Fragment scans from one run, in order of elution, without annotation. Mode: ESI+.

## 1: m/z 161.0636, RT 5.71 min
#1 51.0229 [10000]
#2 53.0385 [5034]
#3 55.0180 [4353]
#4 55.9342 [3149]
#5 56.9647 [6011]
#6 65.0382 [2419]
#7 70.0650 [1873]
#8 77.0383 [4531]
#9 79.0540 [2681]
#10 89.0383 [3000]
#11 91.0541 [2844]
#12 95.0490 [2126]
#13 97.0076 [3833]
#14 105.0449 [3359]
#15 108.9580 [5605]
#16 115.0541 [2778]
#17 125.9608 [2157]
#18 126.9681 [4185]

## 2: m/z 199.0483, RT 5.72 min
#1 53.0386 [4104]
#2 55.9343 [5337]
#3 56.9649 [5698]
#4 65.0384 [1642]
#5 79.0533 [2062]
#6 81.0697 [2363]
#7 91.0539 [8843]
#8 95.0495 [1602]
#9 97.0075 [10000]
#10 105.0701 [1871]
#11 108.9583 [6846]
#12 115.0540 [2051]
#13 125.0030 [2764]
#14 125.9609 [3750]
#15 126.9684 [4387]
#16 153.0064 [1650]
#17 174.9838 [3127]
#18 176.9795 [1566]

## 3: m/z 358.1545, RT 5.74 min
#1 53.0387 [1687]
#2 55.0177 [2869]
#3 56.9644 [1268]
#4 77.0381 [1183]
#5 79.0539 [7939]
#6 85.0283 [1555]
#7 91.0542 [7524]
#8 98.9752 [1482]
#9 103.0541 [5503]
#10 105.0338 [2800]
#11 105.0697 [10000]
#12 115.0543 [3528]
#13 119.0490 [1687]
#14 133.0650 [2830]
#15 134.9960 [1661]
#16 153.0074 [2207]
#17 161.0598 [1725]
#18 177.0069 [1628]

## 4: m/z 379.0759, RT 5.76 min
#1 56.9647 [2008]
#2 98.9753 [8730]
#3 105.0696 [704]
#4 110.9971 [640]
#5 116.9860 [2554]
#6 134.9960 [8960]
#7 147.0437 [714]
#8 153.0070 [10000]
#9 158.9966 [662]
#10 161.0292 [1236]
#11 177.0063 [2751]
#12 195.0172 [906]
#13 205.0168 [671]
#14 219.0326 [646]
#15 223.0281 [1225]
#16 235.0294 [989]
#17 237.0420 [1768]
#18 329.0650 [750]

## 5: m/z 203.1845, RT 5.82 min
#1 55.0545 [2815]
#2 56.9649 [6323]
#3 67.0541 [2345]
#4 79.0544 [3552]
#5 81.0697 [2091]
#6 84.9598 [3948]
#7 91.0540 [8535]
#8 93.0696 [1853]
#9 95.0849 [2404]
#10 105.0698 [10000]
#11 108.9587 [1478]
#12 115.0546 [1815]
#13 117.0695 [4080]
#14 119.0857 [6382]
#15 120.9810 [2654]
#16 131.0854 [2113]
#17 138.9910 [7402]
#18 145.1014 [2554]

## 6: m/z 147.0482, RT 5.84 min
#1 53.0388 [639]
#2 56.0497 [3525]
#3 56.9647 [2103]
#4 58.0650 [782]
#5 62.9289 [10000]
#6 64.9269 [5430]
#7 65.0383 [843]
#8 70.0648 [2126]
#9 79.0533 [609]
#10 91.0541 [1821]
#11 97.0072 [6323]
#12 98.9499 [3354]
#13 99.0032 [2314]
#14 99.0913 [3425]
#15 100.9485 [1912]
#16 103.0536 [711]
#17 115.0547 [656]
#18 121.9660 [854]

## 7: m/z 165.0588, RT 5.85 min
#1 53.0386 [592]
#2 56.9647 [10000]
#3 71.9518 [3889]
#4 79.0543 [515]
#5 84.9595 [6016]
#6 89.0388 [586]
#7 89.9627 [775]
#8 91.0538 [1110]
#9 92.9860 [628]
#10 95.0489 [474]
#11 97.0069 [888]
#12 102.9702 [1058]
#13 107.9731 [1445]
#14 110.9956 [481]
#15 116.9654 [841]
#16 120.9808 [2405]
#17 125.9834 [2998]
#18 138.9913 [9658]

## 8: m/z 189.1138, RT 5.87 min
#1 55.0540 [2303]
#2 55.9345 [920]
#3 56.9648 [10000]
#4 62.9289 [8975]
#5 64.9270 [1859]
#6 79.0540 [2032]
#7 81.0703 [1381]
#8 91.0543 [4421]
#9 98.9504 [2642]
#10 98.9750 [1136]
#11 105.0699 [2350]
#12 108.9585 [1516]
#13 119.0848 [1171]
#14 121.9662 [7031]
#15 123.9646 [1318]
#16 126.9688 [1653]
#17 131.0848 [906]
#18 134.9962 [1409]

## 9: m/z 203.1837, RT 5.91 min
#1 55.0544 [5039]
#2 56.9649 [6636]
#3 67.0543 [3516]
#4 79.0539 [3455]
#5 81.0695 [1498]
#6 84.9590 [3748]
#7 91.0541 [7549]
#8 93.0700 [2438]
#9 103.0539 [1820]
#10 105.0699 [10000]
#11 115.0534 [1576]
#12 117.0698 [3523]
#13 119.0857 [5464]
#14 120.9810 [1799]
#15 129.0705 [1411]
#16 131.0849 [3137]
#17 138.9914 [7397]
#18 145.1020 [2046]

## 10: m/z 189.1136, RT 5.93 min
#1 53.0385 [1254]
#2 55.0541 [2837]
#3 56.9649 [9648]
#4 62.9290 [9844]
#5 64.9270 [1387]
#6 79.0548 [1260]
#7 90.9477 [947]
#8 91.0543 [2473]
#9 98.9503 [3303]
#10 98.9754 [2122]
#11 100.9491 [878]
#12 105.0699 [1896]
#13 108.9591 [2157]
#14 121.9661 [10000]
#15 123.9649 [1610]
#16 126.9689 [1885]
#17 134.9967 [1471]
#18 153.0067 [2361]

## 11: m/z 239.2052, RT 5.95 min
#1 55.0543 [10000]
#2 56.9647 [7256]
#3 67.0538 [3691]
#4 79.0540 [3330]
#5 81.0698 [3696]
#6 91.0543 [6362]
#7 93.0696 [4558]
#8 95.0859 [3179]
#9 98.9757 [5464]
#10 105.0698 [5737]
#11 107.0856 [4487]
#12 110.9755 [2413]
#13 119.0854 [3108]
#14 134.9963 [3005]
#15 137.0315 [2683]
#16 138.9924 [4272]
#17 153.0071 [5864]
#18 165.0076 [3130]

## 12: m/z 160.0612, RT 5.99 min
#1 45.0332 [369]
#2 55.9342 [930]
#3 56.9649 [1633]
#4 70.0651 [682]
#5 72.9370 [460]
#6 76.9271 [434]
#7 78.9969 [345]
#8 88.0747 [322]
#9 89.0384 [571]
#10 90.9479 [435]
#11 91.0541 [505]
#12 97.0074 [10000]
#13 108.9580 [2291]
#14 115.0543 [363]
#15 120.0241 [337]
#16 125.9610 [660]
#17 126.9684 [1031]
#18 138.9913 [466]

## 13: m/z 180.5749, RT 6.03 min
#1 53.0384 [2006]
#2 55.0173 [1121]
#3 55.0546 [1089]
#4 56.9422 [1346]
#5 56.9648 [5752]
#6 65.0380 [1807]
#7 67.0544 [1311]
#8 79.0540 [1742]
#9 89.0376 [936]
#10 90.9477 [1290]
#11 91.0540 [10000]
#12 95.0491 [2419]
#13 97.0076 [986]
#14 105.0699 [1196]
#15 108.9579 [5928]
#16 115.0541 [6245]
#17 126.9688 [3877]
#18 174.9847 [3311]

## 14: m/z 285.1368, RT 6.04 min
#1 55.0540 [2961]
#2 56.9645 [6099]
#3 57.0329 [2810]
#4 81.0709 [3135]
#5 84.9594 [3904]
#6 91.0541 [6616]
#7 93.0699 [4617]
#8 98.9746 [3469]
#9 105.0690 [2920]
#10 107.0848 [3794]
#11 119.0863 [2974]
#12 121.1012 [2617]
#13 129.0690 [2671]
#14 131.0849 [2908]
#15 133.1011 [3125]
#16 138.9911 [10000]
#17 153.0072 [3882]
#18 163.0399 [2487]

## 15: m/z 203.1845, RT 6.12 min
#1 53.0386 [1656]
#2 55.0542 [2781]
#3 56.9647 [8345]
#4 67.0541 [2864]
#5 79.0544 [3252]
#6 81.0692 [2549]
#7 84.9592 [3958]
#8 91.0537 [6587]
#9 105.0695 [10000]
#10 115.0540 [1838]
#11 117.0705 [2744]
#12 119.0853 [4216]
#13 120.9815 [1783]
#14 128.0616 [1681]
#15 129.0705 [1979]
#16 131.0848 [2172]
#17 138.9912 [7983]
#18 145.1005 [2285]

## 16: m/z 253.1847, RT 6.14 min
#1 55.0543 [3975]
#2 56.9649 [4736]
#3 67.0551 [3093]
#4 79.0542 [3462]
#5 81.0701 [4927]
#6 91.0539 [7788]
#7 93.0698 [6479]
#8 98.9750 [6040]
#9 105.0697 [10000]
#10 107.0854 [4150]
#11 119.0858 [5786]
#12 131.0851 [3188]
#13 133.1018 [5264]
#14 134.9963 [2947]
#15 135.0444 [2656]
#16 138.9915 [3594]
#17 153.0080 [5020]
#18 163.0397 [2563]

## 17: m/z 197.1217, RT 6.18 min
#1 53.0384 [1829]
#2 55.0544 [2045]
#3 55.9346 [1422]
#4 56.9648 [5806]
#5 65.0385 [1403]
#6 67.0538 [1937]
#7 79.0538 [3718]
#8 81.0698 [1694]
#9 89.0386 [4497]
#10 91.0541 [10000]
#11 93.0697 [1904]
#12 95.0492 [1423]
#13 97.0076 [5107]
#14 105.0696 [6152]
#15 107.0850 [1685]
#16 125.0024 [1705]
#17 133.1010 [1517]
#18 174.9850 [2227]

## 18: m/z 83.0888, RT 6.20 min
#1 47.9831 [296]
#2 51.9404 [248]
#3 55.9343 [2490]
#4 56.9648 [10000]
#5 59.9611 [338]
#6 60.9583 [414]
#7 64.9260 [283]
#8 65.9244 [310]
#9 71.9507 [1214]
#10 74.9749 [862]
#11 77.0095 [490]

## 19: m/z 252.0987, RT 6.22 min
#1 55.0543 [4841]
#2 56.9647 [5068]
#3 69.0694 [2366]
#4 79.0542 [4700]
#5 81.0703 [4348]
#6 91.0539 [6572]
#7 93.0695 [6909]
#8 95.0857 [2722]
#9 98.9759 [4092]
#10 105.0696 [10000]
#11 107.0851 [6245]
#12 117.0699 [3044]
#13 119.0852 [5703]
#14 131.0853 [3347]
#15 133.1021 [3696]
#16 138.9911 [3586]
#17 152.0226 [3413]
#18 153.0080 [3308]

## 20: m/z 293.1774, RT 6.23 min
#1 56.9647 [5522]
#2 84.9598 [5425]
#3 89.0391 [3708]
#4 91.0538 [5234]
#5 93.0691 [4893]
#6 95.0852 [3821]
#7 98.9754 [3594]
#8 105.0686 [4780]
#9 117.0334 [4287]
#10 129.0699 [3379]
#11 134.9964 [6001]
#12 135.0442 [4514]
#13 138.9911 [10000]
#14 145.0292 [3948]
#15 152.0216 [3633]
#16 153.0073 [5029]
#17 154.0184 [3860]
#18 165.0077 [3757]

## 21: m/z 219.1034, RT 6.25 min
#1 55.0540 [3352]
#2 56.9647 [5332]
#3 67.0543 [2649]
#4 79.0543 [3525]
#5 81.0694 [2556]
#6 91.0538 [9214]
#7 93.0704 [2120]
#8 105.0698 [10000]
#9 107.0867 [2330]
#10 115.0539 [3091]
#11 117.0699 [4062]
#12 119.0858 [5015]
#13 128.0619 [2374]
#14 129.0697 [2937]
#15 130.0766 [2104]
#16 131.0856 [2377]
#17 145.1008 [2311]
#18 153.0074 [2123]

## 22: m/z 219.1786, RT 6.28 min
#1 55.0544 [2279]
#2 56.9647 [5020]
#3 67.0541 [2179]
#4 79.0543 [3115]
#5 81.0699 [2981]
#6 91.0540 [7212]
#7 93.0694 [2974]
#8 105.0698 [10000]
#9 107.0857 [2458]
#10 115.0539 [1971]
#11 117.0697 [3098]
#12 119.0855 [3911]
#13 128.0618 [1567]
#14 129.0694 [2445]
#15 130.0774 [1726]
#16 131.0854 [2318]
#17 138.9912 [1680]
#18 145.1010 [2188]

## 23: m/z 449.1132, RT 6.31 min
#1 85.0650 [1261]
#2 105.0696 [1140]
#3 107.0854 [1763]
#4 109.1010 [1147]
#5 119.0859 [1680]
#6 133.0999 [1603]
#7 145.0283 [1984]
#8 147.0427 [1345]
#9 147.1167 [2272]
#10 163.0385 [10000]
#11 164.0429 [1155]
#12 203.1793 [2083]
#13 237.0301 [1437]
#14 287.0536 [9673]
#15 287.1243 [2052]
#16 288.0584 [1915]
#17 299.0544 [1680]
#18 349.1446 [1147]

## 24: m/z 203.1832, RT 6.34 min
#1 53.0386 [1910]
#2 55.0545 [2125]
#3 56.9646 [8242]
#4 67.0547 [3066]
#5 79.0542 [2761]
#6 81.0703 [1816]
#7 84.9598 [5078]
#8 91.0541 [8848]
#9 93.0701 [1742]
#10 103.0544 [2164]
#11 105.0698 [7231]
#12 108.9580 [2079]
#13 117.0700 [3105]
#14 119.0852 [4106]
#15 138.9914 [10000]
#16 145.1014 [2209]
#17 149.9849 [2089]
#18 152.0222 [1793]

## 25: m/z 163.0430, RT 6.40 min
#1 53.0381 [2449]
#2 55.0545 [1226]
#3 56.9646 [9346]
#4 63.0227 [3684]
#5 77.0392 [1278]
#6 79.0536 [1721]
#7 84.9595 [1166]
#8 89.0382 [10000]
#9 91.0538 [2561]
#10 97.0077 [4163]
#11 103.0539 [1423]
#12 105.0450 [1243]
#13 105.0704 [1262]
#14 110.9977 [1166]
#15 115.0548 [2159]
#16 116.9665 [2883]
#17 125.9823 [1556]
#18 138.9909 [2761]

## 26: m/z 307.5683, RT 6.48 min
#1 56.9650 [685]
#2 79.0540 [865]
#3 89.0384 [3154]
#4 107.0481 [869]
#5 117.0331 [4292]
#6 135.0439 [6567]
#7 136.0466 [912]
#8 145.0287 [3228]
#9 161.0108 [709]
#10 163.0388 [10000]
#11 164.0428 [918]
#12 179.0223 [997]
#13 211.0278 [958]
#14 227.0242 [711]
#15 237.0081 [878]
#16 239.0408 [867]
#17 255.0169 [1493]
#18 273.0297 [1306]

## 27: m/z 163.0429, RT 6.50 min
#1 45.0333 [369]
#2 51.0232 [420]
#3 53.0386 [711]
#4 55.0177 [334]
#5 55.0543 [362]
#6 56.9648 [911]
#7 63.0228 [4087]
#8 77.0380 [418]
#9 79.0539 [624]
#10 89.0382 [10000]
#11 90.0423 [608]
#12 91.0537 [1299]
#13 95.0491 [491]
#14 97.0080 [740]
#15 115.0548 [362]
#16 116.9664 [757]
#17 138.0340 [373]
#18 138.9916 [323]

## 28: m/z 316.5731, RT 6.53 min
#1 56.9646 [2803]
#2 79.0544 [1326]
#3 89.0383 [2766]
#4 105.0701 [1242]
#5 107.0847 [1392]
#6 117.0333 [2588]
#7 133.1009 [2145]
#8 135.0438 [6201]
#9 144.0446 [1327]
#10 145.0283 [2473]
#11 161.0125 [1118]
#12 163.0389 [10000]
#13 164.0424 [942]
#14 179.0227 [1002]
#15 237.0055 [1395]
#16 254.0347 [1148]
#17 255.0173 [3108]
#18 273.0280 [2615]

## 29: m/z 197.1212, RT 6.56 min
#1 53.0386 [1151]
#2 55.0542 [1177]
#3 65.0384 [974]
#4 67.0541 [2449]
#5 77.0385 [633]
#6 79.0541 [3220]
#7 81.0697 [1544]
#8 91.0540 [10000]
#9 92.0579 [818]
#10 93.0698 [1605]
#11 95.0490 [1116]
#12 103.0542 [811]
#13 105.0699 [6323]
#14 106.0732 [644]
#15 107.0855 [1735]
#16 115.0543 [710]
#17 117.0698 [1074]
#18 133.1010 [1570]

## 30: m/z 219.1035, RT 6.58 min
#1 55.0543 [3799]
#2 56.9650 [3350]
#3 67.0544 [2815]
#4 69.0701 [1564]
#5 79.0539 [3816]
#6 81.0699 [3115]
#7 91.0538 [8481]
#8 93.0693 [4092]
#9 95.0848 [2218]
#10 103.0543 [1312]
#11 105.0695 [10000]
#12 107.0854 [2260]
#13 117.0693 [2563]
#14 119.0853 [4629]
#15 129.0697 [2505]
#16 131.0859 [1495]
#17 133.1013 [1497]
#18 145.1015 [1466]

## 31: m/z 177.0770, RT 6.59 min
#1 53.0385 [641]
#2 55.0544 [742]
#3 56.9647 [10000]
#4 65.0387 [899]
#5 67.0542 [617]
#6 79.0540 [1660]
#7 91.0541 [6831]
#8 92.0580 [579]
#9 92.9860 [497]
#10 93.0700 [553]
#11 97.0075 [1007]
#12 103.0543 [558]
#13 105.0696 [3245]
#14 110.9960 [578]
#15 115.0545 [1902]
#16 117.0695 [912]
#17 119.0858 [693]
#18 133.1012 [1052]

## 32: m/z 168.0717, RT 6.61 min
#1 53.0386 [539]
#2 55.0541 [461]
#3 56.9647 [10000]
#4 71.9515 [4250]
#5 74.9751 [455]
#6 79.0537 [528]
#7 84.9592 [5156]
#8 89.9624 [508]
#9 91.0536 [1022]
#10 92.9856 [500]
#11 97.0074 [4829]
#12 102.9698 [1068]
#13 105.0699 [524]
#14 107.9726 [1704]
#15 110.9959 [466]
#16 120.9808 [2644]
#17 125.9836 [2749]
#18 138.9912 [8940]

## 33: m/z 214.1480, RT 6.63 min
#1 56.9649 [10000]
#2 67.0540 [2251]
#3 79.0546 [2018]
#4 81.0697 [3308]
#5 84.9590 [2092]
#6 90.9032 [2932]
#7 91.0539 [7656]
#8 93.0694 [2712]
#9 104.9081 [1849]
#10 105.0697 [4775]
#11 107.0849 [3713]
#12 116.0020 [2000]
#13 117.0693 [2074]
#14 128.0622 [2028]
#15 133.1013 [3743]
#16 138.9915 [4128]
#17 144.9350 [2922]
#18 153.0068 [1869]

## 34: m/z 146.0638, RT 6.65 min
#1 56.0499 [379]
#2 56.9649 [677]
#3 62.9290 [2893]
#4 64.9269 [1423]
#5 65.0385 [2971]
#6 66.0464 [286]
#7 70.0649 [371]
#8 71.9516 [256]
#9 89.0383 [1274]
#10 90.0459 [1278]
#11 91.0540 [10000]
#12 92.0571 [696]
#13 97.0073 [895]
#14 98.9501 [512]
#15 99.0033 [255]
#16 99.0912 [459]
#17 117.0570 [3455]
#18 118.0635 [710]

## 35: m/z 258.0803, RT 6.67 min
#1 56.9649 [8633]
#2 57.0335 [4670]
#3 67.0541 [5239]
#4 69.0334 [4421]
#5 73.0281 [4165]
#6 79.0542 [4541]
#7 81.0693 [4963]
#8 91.0541 [10000]
#9 93.0698 [6338]
#10 98.9751 [6431]
#11 105.0695 [7769]
#12 107.0854 [6743]
#13 119.0856 [5688]
#14 133.1012 [4238]
#15 135.0428 [4109]
#16 138.9910 [5645]
#17 153.0065 [9688]
#18 165.0067 [6304]

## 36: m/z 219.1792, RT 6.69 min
#1 55.0543 [2272]
#2 56.9647 [2352]
#3 67.0540 [2325]
#4 79.0541 [3450]
#5 81.0697 [3464]
#6 91.0541 [8877]
#7 93.0698 [3462]
#8 95.0852 [1639]
#9 105.0698 [10000]
#10 107.0856 [2135]
#11 115.0538 [1904]
#12 117.0699 [3455]
#13 119.0856 [4888]
#14 128.0615 [1646]
#15 129.0699 [2595]
#16 130.0775 [2096]
#17 131.0854 [2430]
#18 145.1013 [2286]

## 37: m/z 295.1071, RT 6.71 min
#1 45.0337 [1594]
#2 56.9653 [2040]
#3 57.0333 [4688]
#4 69.0330 [2573]
#5 73.0281 [3721]
#6 85.0277 [2529]
#7 89.0381 [4612]
#8 91.0540 [2585]
#9 97.0277 [3054]
#10 98.9747 [1676]
#11 117.0333 [3940]
#12 119.0861 [1676]
#13 135.0438 [7959]
#14 138.9908 [2712]
#15 145.0287 [2722]
#16 153.0068 [1688]
#17 163.0382 [10000]
#18 180.1745 [2115]

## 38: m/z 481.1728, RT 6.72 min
#1 105.0694 [437]
#2 112.0766 [394]
#3 117.0332 [638]
#4 121.1002 [449]
#5 135.0445 [1215]
#6 145.0279 [720]
#7 147.0424 [602]
#8 161.0610 [386]
#9 163.0388 [10000]
#10 164.0423 [970]
#11 209.0133 [467]
#12 211.0289 [712]
#13 229.0384 [664]
#14 237.0071 [936]
#15 255.0164 [2053]
#16 273.0277 [4934]
#17 274.0332 [475]
#18 347.0765 [859]

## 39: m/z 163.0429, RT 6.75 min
#1 51.0228 [291]
#2 53.0385 [1064]
#3 55.0180 [218]
#4 55.0539 [249]
#5 56.9647 [550]
#6 63.0228 [4448]
#7 64.0264 [265]
#8 65.0384 [214]
#9 77.0389 [347]
#10 79.0539 [703]
#11 81.0693 [231]
#12 89.0382 [10000]
#13 90.0415 [715]
#14 91.0537 [805]
#15 95.0491 [412]
#16 97.0071 [227]
#17 105.0440 [444]
#18 117.0327 [227]

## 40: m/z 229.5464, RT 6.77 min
#1 55.0177 [1174]
#2 55.0542 [1997]
#3 56.9647 [10000]
#4 79.0537 [2338]
#5 89.0376 [1272]
#6 91.0546 [4463]
#7 93.0703 [1530]
#8 98.9748 [1194]
#9 105.0696 [3516]
#10 108.9585 [1592]
#11 119.0844 [1869]
#12 128.0624 [1599]
#13 134.9970 [1689]
#14 136.9534 [1588]
#15 138.9910 [1279]
#16 153.0048 [1393]
#17 189.0446 [1823]
#18 207.0524 [1233]

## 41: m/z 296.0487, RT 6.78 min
#1 55.0542 [6128]
#2 56.9645 [10000]
#3 79.0539 [3958]
#4 81.0694 [5288]
#5 84.9597 [6157]
#6 89.0379 [5894]
#7 91.0537 [7012]
#8 93.0697 [5669]
#9 95.0850 [7168]
#10 105.0696 [7852]
#11 107.0848 [6265]
#12 117.0693 [6074]
#13 119.0862 [6553]
#14 135.0437 [8203]
#15 147.1171 [4861]
#16 163.0390 [9502]
#17 191.0753 [5234]
#18 245.0697 [4224]

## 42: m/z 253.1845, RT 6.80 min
#1 55.0540 [3264]
#2 56.9646 [2859]
#3 67.0540 [3674]
#4 69.0698 [3235]
#5 79.0540 [3303]
#6 81.0696 [8701]
#7 91.0542 [8677]
#8 93.0695 [6338]
#9 95.0849 [3132]
#10 105.0696 [10000]
#11 107.0857 [7153]
#12 109.0643 [2450]
#13 119.0850 [7207]
#14 121.1009 [3025]
#15 129.0698 [2263]
#16 131.0849 [3425]
#17 133.1009 [5171]
#18 135.1165 [2228]

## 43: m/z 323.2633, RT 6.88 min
#1 56.9648 [1093]
#2 67.0534 [1199]
#3 81.0339 [1027]
#4 84.9592 [1113]
#5 89.0380 [1591]
#6 95.0853 [1199]
#7 105.0700 [1636]
#8 107.0856 [1080]
#9 117.0332 [2764]
#10 119.0852 [1322]
#11 135.0442 [4387]
#12 138.9917 [1373]
#13 145.0274 [2837]
#14 147.1162 [939]
#15 153.0082 [1149]
#16 163.0389 [10000]
#17 257.1050 [919]
#18 259.0832 [1337]

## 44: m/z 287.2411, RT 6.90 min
#1 55.0542 [5840]
#2 56.9641 [7070]
#3 81.0694 [5513]
#4 91.0532 [7441]
#5 93.0698 [7593]
#6 98.9742 [5391]
#7 105.0701 [8848]
#8 107.0501 [5850]
#9 107.0852 [4597]
#10 117.0696 [4868]
#11 119.0854 [10000]
#12 121.1004 [5107]
#13 131.0850 [5229]
#14 133.1006 [7788]
#15 135.0441 [4827]
#16 138.9897 [6025]
#17 145.1012 [6099]
#18 153.0065 [5122]

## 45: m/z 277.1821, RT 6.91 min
#1 56.9651 [2299]
#2 58.9612 [950]
#3 67.0537 [945]
#4 69.0694 [959]
#5 81.0704 [1008]
#6 91.0533 [1660]
#7 93.0690 [1218]
#8 95.0848 [1445]
#9 98.9756 [997]
#10 105.0700 [1404]
#11 119.0845 [1837]
#12 138.9910 [1648]
#13 153.0067 [1185]
#14 194.0213 [10000]
#15 195.0232 [945]
#16 201.0439 [1429]
#17 209.0430 [987]
#18 219.0566 [1693]

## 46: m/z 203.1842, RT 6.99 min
#1 55.0543 [3333]
#2 56.9647 [7573]
#3 67.0545 [2009]
#4 79.0536 [3245]
#5 81.0698 [1887]
#6 84.9596 [4897]
#7 91.0542 [8989]
#8 93.0699 [2310]
#9 105.0698 [10000]
#10 115.0540 [3306]
#11 117.0697 [3289]
#12 119.0856 [2976]
#13 120.9807 [2700]
#14 128.0622 [2264]
#15 129.0695 [2815]
#16 131.0852 [2749]
#17 138.9909 [9253]
#18 143.0851 [1899]

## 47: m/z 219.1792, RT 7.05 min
#1 55.0542 [2159]
#2 56.9648 [2441]
#3 79.0540 [2532]
#4 91.0542 [8633]
#5 103.0539 [2473]
#6 105.0697 [10000]
#7 115.0541 [5957]
#8 116.0616 [1989]
#9 117.0698 [3784]
#10 119.0855 [3230]
#11 128.0621 [5293]
#12 129.0695 [6714]
#13 130.0773 [3083]
#14 131.0491 [2402]
#15 131.0848 [2827]
#16 143.0858 [2932]
#17 145.0649 [2783]
#18 145.1008 [2534]

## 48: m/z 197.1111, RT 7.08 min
#1 53.0383 [1656]
#2 55.0177 [1158]
#3 55.0538 [2505]
#4 56.9647 [10000]
#5 65.0388 [1259]
#6 67.0540 [1831]
#7 74.9308 [1598]
#8 79.0542 [4231]
#9 81.0693 [2690]
#10 91.0539 [8799]
#11 97.0076 [6182]
#12 105.0701 [4507]
#13 107.0489 [1177]
#14 108.9584 [1807]
#15 115.0537 [2412]
#16 117.0704 [1741]
#17 125.0023 [1542]
#18 174.9849 [2001]

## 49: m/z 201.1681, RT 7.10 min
#1 55.0546 [2448]
#2 55.9343 [4314]
#3 56.9648 [8911]
#4 67.0543 [2129]
#5 79.0542 [3765]
#6 81.0700 [2242]
#7 84.9596 [5688]
#8 91.0542 [9736]
#9 97.0075 [8950]
#10 105.0697 [6494]
#11 108.9587 [3826]
#12 119.0856 [2749]
#13 120.9803 [2001]
#14 126.9693 [3381]
#15 128.0617 [2908]
#16 129.0695 [3940]
#17 138.9910 [10000]
#18 142.0771 [2072]

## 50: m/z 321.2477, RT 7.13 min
#1 81.0699 [8984]
#2 91.0536 [7437]
#3 93.0694 [8662]
#4 95.0860 [9263]
#5 105.0697 [9248]
#6 107.0859 [9048]
#7 109.1016 [5532]
#8 119.0855 [9507]
#9 121.1015 [5015]
#10 131.0851 [6592]
#11 133.1012 [7480]
#12 135.0445 [7710]
#13 143.0855 [5127]
#14 145.1011 [10000]
#15 147.1165 [4631]
#16 157.1008 [4641]
#17 159.1174 [6943]
#18 163.0383 [9868]

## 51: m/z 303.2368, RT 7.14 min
#1 56.9647 [5132]
#2 79.0543 [5215]
#3 81.0694 [6636]
#4 89.0380 [3423]
#5 91.0539 [5459]
#6 93.0698 [6689]
#7 95.0858 [4695]
#8 105.0696 [7959]
#9 107.0851 [5288]
#10 117.0330 [4382]
#11 119.0866 [6045]
#12 131.0855 [4077]
#13 133.1012 [3423]
#14 135.0445 [5015]
#15 145.0278 [3865]
#16 145.1010 [5830]
#17 163.0388 [10000]
#18 211.0270 [7520]

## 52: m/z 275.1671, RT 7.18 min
#1 55.0545 [1351]
#2 56.9650 [2498]
#3 58.9605 [1655]
#4 67.0537 [1501]
#5 79.0541 [2410]
#6 84.9591 [1489]
#7 91.0537 [4619]
#8 93.0698 [2405]
#9 95.0859 [1910]
#10 105.0695 [2483]
#11 115.0542 [2301]
#12 117.0709 [1293]
#13 119.0850 [1570]
#14 128.0626 [1991]
#15 131.0852 [1643]
#16 138.9920 [2661]
#17 153.0066 [1477]
#18 194.0210 [10000]

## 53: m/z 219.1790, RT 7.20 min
#1 55.0543 [2974]
#2 56.9647 [5645]
#3 67.0541 [2786]
#4 79.0540 [3489]
#5 81.0691 [2468]
#6 91.0541 [8164]
#7 93.0695 [2712]
#8 95.0855 [2191]
#9 105.0697 [10000]
#10 107.0852 [2318]
#11 115.0548 [2568]
#12 117.0699 [3245]
#13 119.0854 [4556]
#14 128.0624 [3630]
#15 129.0703 [3308]
#16 131.0862 [3025]
#17 133.1015 [1819]
#18 145.1009 [2043]

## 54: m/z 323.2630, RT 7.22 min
#1 55.0544 [1555]
#2 67.0540 [1578]
#3 69.0699 [1273]
#4 79.0537 [1340]
#5 81.0694 [3933]
#6 91.0540 [1901]
#7 93.0698 [2164]
#8 95.0851 [2783]
#9 105.0703 [2468]
#10 107.0853 [2172]
#11 109.1010 [1559]
#12 117.0334 [1801]
#13 119.0855 [2278]
#14 121.1015 [1266]
#15 133.1006 [1504]
#16 135.0435 [5132]
#17 145.0283 [1729]
#18 163.0388 [10000]

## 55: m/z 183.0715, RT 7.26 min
#1 55.0546 [1060]
#2 56.9423 [1460]
#3 56.9647 [10000]
#4 67.0544 [870]
#5 71.9517 [2058]
#6 79.0541 [1255]
#7 81.0695 [1082]
#8 84.9595 [5640]
#9 90.9479 [886]
#10 91.0540 [2032]
#11 102.9702 [1526]
#12 105.0697 [1020]
#13 108.9581 [5459]
#14 120.9807 [2803]
#15 125.9834 [1622]
#16 126.9690 [3530]
#17 138.9916 [9810]
#18 152.0228 [2081]

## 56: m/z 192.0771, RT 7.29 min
#1 55.0545 [1858]
#2 56.9647 [9248]
#3 62.9292 [10000]
#4 64.9268 [4509]
#5 67.0539 [1365]
#6 74.9314 [2207]
#7 79.0542 [2223]
#8 91.0541 [3135]
#9 98.9506 [3049]
#10 98.9753 [1445]
#11 100.9477 [2002]
#12 105.0698 [1820]
#13 107.0490 [3367]
#14 121.9667 [6665]
#15 123.9643 [3408]
#16 134.0120 [1372]
#17 152.0225 [2247]
#18 153.0071 [1531]

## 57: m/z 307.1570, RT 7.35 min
#1 56.9647 [1560]
#2 81.0696 [1682]
#3 91.0545 [2517]
#4 93.0706 [1572]
#5 95.0851 [1302]
#6 105.0693 [1379]
#7 122.0599 [6108]
#8 123.0677 [2852]
#9 136.0754 [5576]
#10 137.0836 [1333]
#11 153.0076 [1394]
#12 163.0383 [2198]
#13 178.1223 [1833]
#14 179.1310 [6675]
#15 192.1382 [2500]
#16 262.2165 [3923]
#17 290.2108 [10000]
#18 291.2175 [1700]

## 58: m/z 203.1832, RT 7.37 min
#1 55.0544 [3301]
#2 56.9646 [9141]
#3 67.0542 [3862]
#4 79.0540 [2854]
#5 81.0692 [2239]
#6 84.9591 [6538]
#7 91.0543 [7769]
#8 105.0698 [8569]
#9 115.0546 [2983]
#10 117.0697 [2874]
#11 119.0851 [3625]
#12 120.9808 [2372]
#13 128.0627 [2966]
#14 129.0691 [3286]
#15 130.0778 [2079]
#16 131.0854 [2461]
#17 138.9913 [10000]
#18 145.1002 [2146]

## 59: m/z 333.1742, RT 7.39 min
#1 56.9656 [2812]
#2 67.0542 [4539]
#3 79.0544 [3796]
#4 81.0698 [4443]
#5 91.0539 [4973]
#6 93.0690 [4792]
#7 95.0848 [3225]
#8 105.0702 [5840]
#9 107.0851 [6113]
#10 109.1015 [3240]
#11 128.0621 [3672]
#12 133.1009 [2944]
#13 135.0446 [5405]
#14 138.9913 [3811]
#15 145.1005 [4038]
#16 159.1168 [3267]
#17 161.1333 [3853]
#18 163.0391 [10000]

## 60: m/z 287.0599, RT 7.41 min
#1 55.0547 [2231]
#2 56.9646 [2363]
#3 79.0544 [2504]
#4 81.0692 [2892]
#5 89.0384 [1938]
#6 91.0542 [3199]
#7 93.0703 [2713]
#8 98.9752 [2135]
#9 105.0695 [4783]
#10 107.0858 [2500]
#11 119.0853 [2678]
#12 133.1009 [1954]
#13 135.0439 [5000]
#14 138.9926 [2086]
#15 153.0071 [2346]
#16 153.0179 [10000]
#17 161.0230 [1948]
#18 171.0281 [2182]

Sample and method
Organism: Psiadia lucida
Preparation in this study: Plant extracts in hexane or methanol; LC-MS/MS with collision energies of 20 and 40 eV; different injection volumes.
Study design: Dereplication of metabolites from the Madagascar endemic plant Psiadia lucida using LC-MS/MS and molecular networking. Extracts made with different solvents (hexane, methanol) were analysed, with MS/MS at different collision energies.
Extract: methanol extract
Project: LC-MS/MS analysis of Psiadia lucida from Madagascar
